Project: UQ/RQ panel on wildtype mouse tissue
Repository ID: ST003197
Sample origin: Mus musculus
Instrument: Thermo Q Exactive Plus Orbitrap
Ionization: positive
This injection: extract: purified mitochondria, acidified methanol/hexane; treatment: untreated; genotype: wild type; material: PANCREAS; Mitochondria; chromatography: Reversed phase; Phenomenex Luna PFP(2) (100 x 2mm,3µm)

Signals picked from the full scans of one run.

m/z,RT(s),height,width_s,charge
820.600,165,2.9e4,5,-
844.620,165,2.7e4,7,1
815.703,165,5.3e4,2,-
832.241,165,3.1e4,4,-
749.525,165,2.2e4,7,-
903.590,166,3.4e4,7,-
631.556,166,2.8e4,50,-
775.530,166,2.4e4,1,-
880.589,167,3.4e4,1,-
601.517,167,2.5e4,1,-
864.545,167,2.4e4,4,-
773.611,167,2.3e4,2,-
834.594,167,5.1e4,5,-
772.590,167,5.2e4,3,-
834.238,167,2.6e4,10,-
880.611,167,4.0e4,8,-
908.620,167,2.2e4,3,-
886.549,168,3.2e4,12,-
852.559,168,2.4e4,2,-
861.518,168,2.5e4,2,-
933.535,168,2.4e4,23,-
942.488,169,2.3e4,1,-
884.535,169,2.3e4,3,-
731.613,169,2.9e4,3,-
872.569,169,3.7e4,3,-
820.597,169,2.9e4,2,-
881.510,169,3.1e4,3,-
875.479,169,2.4e4,1,-
852.552,170,2.7e4,2,-
820.589,170,2.7e4,2,-
676.525,170,2.6e4,69,-
779.576,170,3.0e4,9,-
773.619,170,2.4e4,1,-
630.543,170,5.8e4,1,-
720.587,170,6.7e4,11,-
835.611,170,5.0e4,1,-
946.570,170,2.4e4,5,-
773.602,170,2.2e4,4,-
862.521,170,3.3e4,2,-
731.593,170,2.6e4,3,-
875.497,170,2.4e4,4,-
749.640,170,4.0e4,2,-
912.580,170,2.7e4,2,-
601.516,171,3.1e4,2,-
820.605,171,3.0e4,3,-
881.509,171,2.5e4,1,-
857.581,171,2.3e4,3,-
931.517,171,4.0e4,29,-
860.616,171,3.2e4,1,-
730.564,171,4.3e4,70,-
721.595,172,3.1e4,8,-
608.490,172,2.7e4,5,-
914.757,172,2.7e4,9,-
722.506,172,2.2e4,15,-
950.750,172,2.7e4,6,1
650.514,172,3.8e4,7,-
873.570,172,2.7e4,12,-
866.677,172,5.1e4,8,1
864.638,172,4.6e4,5,1
848.552,172,4.0e4,4,-
601.519,172,2.9e4,5,-
860.610,172,4.9e4,4,-
881.484,172,4.0e4,3,-
976.769,172,2.4e4,8,-
648.514,173,7.4e4,6,-
743.555,173,3.3e4,27,-
810.912,173,3.0e4,5,-
868.546,173,2.3e4,3,-
872.565,173,4.3e4,10,-
850.546,173,3.8e4,5,-
886.757,173,2.9e4,10,-
810.849,173,2.4e4,3,-
948.742,173,8.3e4,5,1
878.585,173,7.6e4,10,-
856.590,173,6.7e4,7,1
607.484,173,6.3e4,4,-
898.723,173,2.6e4,8,-
741.528,173,2.2e4,15,-
835.634,173,5.0e4,1,-
896.708,173,5.9e4,5,1
775.527,173,5.7e4,2,-
749.639,173,4.7e4,3,-
852.562,173,4.6e4,5,-
649.518,173,4.5e4,5,-
842.667,173,3.1e4,8,-
953.774,173,2.4e4,7,-
870.547,173,2.3e4,8,-
772.592,173,6.6e4,6,-
673.536,173,6.5e4,5,-
731.614,173,3.0e4,2,-
932.512,173,2.5e4,5,-
723.498,173,2.4e4,6,-
722.503,173,2.3e4,1,-
805.551,173,7.7e4,6,-
839.549,173,7.3e4,1,-
952.772,174,3.6e4,9,-
831.565,174,4.6e4,7,-
853.558,174,2.3e4,6,-
788.919,174,3.8e4,11,1
879.589,174,3.5e4,7,-
861.616,174,2.7e4,3,-
854.585,174,3.2e4,9,-
820.587,174,2.9e4,2,-
912.554,174,2.7e4,5,-
820.602,175,3.6e4,2,-
773.608,175,2.4e4,2,-
902.747,175,8.2e4,12,-
772.589,175,6.4e4,2,-
900.561,175,2.5e4,39,-
881.512,175,3.0e4,18,-
773.618,176,2.7e4,2,-
854.571,176,2.3e4,2,-
880.613,176,3.4e4,1,-
835.623,176,2.9e4,2,-
864.536,176,2.5e4,1,-
773.598,176,2.2e4,2,-
747.574,176,7.8e4,44,-
799.549,177,2.3e4,9,-
865.565,177,2.2e4,2,-
820.597,177,2.7e4,2,-
813.679,177,4.1e4,3,-
866.656,177,2.3e4,3,-
864.547,177,2.9e4,3,-
802.650,177,2.3e4,3,-
834.595,178,4.9e4,6,-
880.617,178,4.0e4,1,-
828.517,178,3.7e4,2,-
834.248,178,2.7e4,3,-
813.697,178,4.2e4,2,-
926.522,178,4.1e4,75,-
815.550,178,2.3e4,1,-
833.243,179,3.2e4,86,-
854.575,179,2.2e4,1,-
863.560,179,4.4e4,62,-
814.670,180,7.4e4,1,-
880.618,180,3.5e4,6,-
834.246,181,2.8e4,22,-
828.507,181,3.9e4,49,-
748.635,181,3.8e4,8,-
943.487,184,2.4e4,67,-
862.538,187,4.5e4,62,-
708.500,188,2.9e4,21,-
928.607,188,3.0e4,37,-
749.509,189,2.4e4,9,-
814.651,191,6.4e4,49,-
832.243,191,3.9e4,72,-
942.482,191,2.8e4,72,-
834.488,191,2.5e4,6,-
749.531,191,2.4e4,4,-
846.622,194,2.4e4,16,-
760.223,196,4.4e4,75,-
749.510,196,2.2e4,6,-
748.612,197,3.9e4,23,-
802.639,197,2.6e4,38,-
775.535,197,2.6e4,9,-
884.543,197,2.3e4,9,-
775.552,197,2.2e4,31,-
864.553,200,3.3e4,31,-
928.579,202,2.8e4,4,-
834.517,202,2.3e4,15,-
846.617,203,2.2e4,11,1
957.525,204,2.5e4,52,-
880.589,204,3.9e4,29,-
815.552,204,2.8e4,51,-
882.636,204,2.4e4,7,-
875.491,205,3.2e4,60,-
740.534,206,2.4e4,5,1
736.596,207,3.2e4,4,-
881.487,207,2.8e4,5,-
736.482,210,2.4e4,11,-
815.708,212,4.5e4,6,-
878.575,212,3.4e4,18,-
912.580,212,2.3e4,25,-
834.528,213,2.3e4,4,1
748.633,214,4.2e4,22,-
865.577,214,2.6e4,47,-
931.514,216,2.7e4,23,1
861.533,217,3.3e4,55,-
882.634,218,2.6e4,6,-
846.613,221,2.3e4,10,-
903.590,222,3.6e4,48,-
834.242,223,2.6e4,44,-
928.613,224,2.2e4,5,-
907.597,226,4.7e4,6,-
631.557,226,2.7e4,66,-
864.558,226,3.2e4,17,-
865.573,226,2.8e4,10,-
736.578,228,3.4e4,5,-
926.526,228,2.3e4,8,-
682.565,229,2.2e4,5,-
860.523,231,7.2e4,59,-
700.575,231,7.0e4,5,1
844.615,231,3.6e4,56,1
708.503,231,3.6e4,44,-
773.586,231,3.4e4,27,-
797.574,231,2.5e4,12,-
857.509,231,2.2e4,2,-
886.551,231,3.6e4,69,-
907.621,232,4.6e4,4,1
850.553,232,2.3e4,11,-
